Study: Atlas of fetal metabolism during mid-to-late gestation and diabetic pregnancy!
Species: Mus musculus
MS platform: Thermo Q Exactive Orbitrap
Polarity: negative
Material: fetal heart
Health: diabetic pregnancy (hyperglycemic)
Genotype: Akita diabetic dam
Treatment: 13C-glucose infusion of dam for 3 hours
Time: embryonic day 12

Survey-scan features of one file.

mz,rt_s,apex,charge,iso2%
166.031,923,8.7e3,-,-
406.901,926,2.0e4,-,-
142.962,926,1.7e4,-,-
240.021,926,1.4e4,-,-
478.788,926,1.3e4,-,-
258.890,930,1.8e4,-,-
132.983,930,1.4e4,-,-
350.019,930,9.6e3,-,-
206.045,933,1.3e5,1,5
182.955,933,7.4e4,-,-
188.953,933,1.9e4,-,-
242.913,933,8.3e3,-,-
166.029,937,1.3e4,-,-
182.899,940,3.8e4,-,-
184.989,940,1.7e4,-,-
366.046,940,8.7e3,-,-
74.992,944,4.8e4,-,-
238.947,944,1.0e4,-,-
168.057,944,9.8e3,-,-
141.054,944,7.6e3,-,-
134.959,947,3.8e4,-,-
206.936,947,1.6e4,-,-
371.964,947,1.4e4,-,-
266.037,947,1.2e4,-,-
172.975,947,1.1e4,-,-
135.028,947,9.1e3,-,-
123.945,950,3.6e4,-,-
184.936,950,1.8e4,-,-
190.917,950,1.4e4,-,-
296.899,950,8.7e3,-,-
90.970,954,1.7e5,-,-
271.907,954,8.4e3,-,-
176.941,957,3.0e4,-,-
256.889,957,1.9e4,-,-
76.990,957,9.3e3,-,-
174.973,957,7.7e3,-,-
182.979,961,2.1e4,-,-
214.932,961,1.6e4,-,-
329.923,961,1.1e4,-,-
156.941,964,1.8e5,-,-
140.964,964,1.0e5,1,-
158.974,964,2.2e4,-,-
288.894,964,1.5e4,-,-
330.008,964,1.0e4,-,-
194.939,964,9.5e3,-,-
116.078,964,7.9e3,-,-
268.070,968,3.2e4,-,-
262.144,968,9.1e3,-,-
251.164,968,8.3e3,-,-
75.993,968,8.2e3,-,-
144.109,968,8.2e3,-,-
270.892,968,7.8e3,-,-
182.896,971,4.8e4,-,-
167.052,971,1.2e4,-,-
234.925,971,1.2e4,-,-
165.996,971,8.2e3,-,-
182.930,974,3.9e4,-,-
182.998,974,1.9e4,-,-
156.947,974,1.4e4,-,-
346.875,974,1.1e4,-,-
226.953,974,1.1e4,-,-
415.990,974,1.0e4,-,-
256.915,974,9.5e3,-,-
105.018,974,7.9e3,-,-
72.008,974,7.6e3,-,-
148.960,978,2.3e4,-,-
276.925,978,9.0e3,-,-
305.993,981,2.4e4,-,-
184.936,981,1.8e4,-,-
240.142,981,1.2e4,-,-
166.060,981,9.4e3,-,-
182.956,985,6.8e4,-,-
183.027,985,3.5e4,-,-
133.017,985,1.1e4,-,-
388.028,985,1.0e4,-,-
339.198,985,9.9e3,-,-
224.947,985,9.3e3,-,-
125.023,985,7.9e3,-,-
297.152,988,1.5e4,-,-
266.009,988,1.2e4,-,-
328.924,992,6.2e4,-,-
251.946,992,1.4e4,-,-
288.069,995,2.2e4,-,-
336.866,995,1.5e4,-,-
354.040,995,1.3e4,-,-
392.861,995,8.3e3,-,-
314.885,999,3.4e4,-,-
152.982,999,2.1e4,-,-
255.917,999,1.3e4,-,-
198.948,999,1.2e4,-,-
154.971,1002,2.8e4,-,-
208.952,1002,1.2e4,-,-
327.984,1002,9.9e3,-,-
268.919,1002,9.5e3,-,-
274.918,1002,9.1e3,-,-
250.947,1005,1.4e5,-,-
168.960,1005,3.6e4,-,-
166.076,1005,1.2e4,-,-
196.940,1005,1.1e4,-,-
173.968,1005,8.9e3,-,-
232.948,1009,1.4e4,-,-
167.052,1009,9.9e3,-,-
322.861,1009,8.8e3,-,-
182.937,1012,5.8e4,-,-
354.877,1012,2.7e4,-,-
292.915,1012,9.5e3,-,-
194.951,1015,1.1e5,-,-
254.918,1015,1.0e5,-,-
192.974,1015,1.8e4,-,-
194.963,1015,1.7e4,-,-
166.030,1015,1.1e4,-,-
294.923,1015,9.6e3,-,-
210.925,1015,8.9e3,-,-
251.039,1015,8.4e3,-,-
172.969,1019,1.7e5,-,-
294.910,1019,2.8e4,-,-
254.930,1019,1.8e4,-,-
234.931,1019,1.6e4,-,-
328.886,1019,8.8e3,-,-
252.942,1022,1.6e4,-,-
212.949,1022,1.6e4,-,-
238.890,1022,1.5e4,-,-
447.994,1022,1.2e4,-,-
296.881,1026,1.3e4,-,-
440.005,1026,9.1e3,-,-
154.958,1029,3.8e4,-,-
156.907,1029,1.9e4,-,-
72.968,1029,1.2e4,-,-
231.914,1029,1.2e4,-,-
182.996,1032,2.2e4,-,-
280.904,1032,2.1e4,-,-
276.900,1032,1.6e4,-,-
299.862,1032,1.5e4,-,-
320.889,1032,1.0e4,-,-
334.041,1032,9.6e3,-,-
182.925,1032,9.5e3,-,-
75.993,1032,7.9e3,-,-
182.896,1036,4.2e4,-,-
118.007,1036,1.4e4,-,-
260.923,1046,1.8e4,-,-
189.957,1046,1.5e4,-,-
184.892,1046,1.4e4,-,-
83.024,1046,8.0e3,-,-
163.060,1046,7.8e3,-,-
222.914,1049,1.3e5,-,-
342.871,1049,1.3e4,-,-
182.935,1053,6.9e4,-,-
258.947,1053,1.5e4,-,-
411.956,1053,1.2e4,-,-
138.981,1053,9.8e3,-,-
235.903,1053,8.5e3,-,-
290.028,1056,6.1e4,-,-
234.944,1056,5.0e4,-,-
272.018,1056,3.8e4,-,-
300.903,1056,2.1e4,-,-
316.892,1056,1.8e4,-,-
346.843,1056,9.6e3,-,-
442.829,1056,8.8e3,-,-
521.953,1056,8.5e3,-,-
180.957,1059,8.9e4,1,-
262.907,1059,5.5e4,-,-
306.896,1059,3.2e4,-,-
316.043,1059,1.9e4,-,-
227.915,1059,1.3e4,-,-
282.903,1059,1.1e4,-,-
422.007,1059,9.1e3,-,-
274.924,1059,8.7e3,-,-
240.888,1059,8.4e3,-,-
426.853,1063,1.8e4,-,-
234.956,1063,1.4e4,-,-
298.939,1063,1.1e4,-,-
111.044,1063,8.6e3,-,-
460.004,1063,7.7e3,-,-
312.010,1066,9.2e4,-,-
204.912,1066,8.8e4,-,-
300.915,1066,3.8e4,-,-
247.911,1066,1.5e4,-,-
184.894,1066,1.5e4,-,-
271.907,1066,1.2e4,-,-
382.863,1066,1.2e4,-,-
229.950,1066,1.1e4,-,-
366.874,1066,1.0e4,-,-
246.929,1070,9.5e4,1,18
244.905,1070,7.5e4,-,-
224.914,1070,5.3e4,-,-
312.900,1070,4.7e4,-,-
288.885,1070,3.4e4,-,-
240.949,1070,1.5e4,-,-
448.835,1070,1.5e4,-,-
308.881,1070,1.4e4,-,-
280.896,1070,1.1e4,-,-
266.928,1073,1.3e5,-,-
328.878,1073,8.7e4,-,-
377.981,1073,6.7e4,-,-
310.876,1073,6.7e4,-,-
394.849,1073,6.5e4,-,-
264.907,1073,4.1e4,-,-
417.974,1073,2.9e4,-,-
330.879,1073,2.4e4,-,-
239.928,1073,2.2e4,-,-
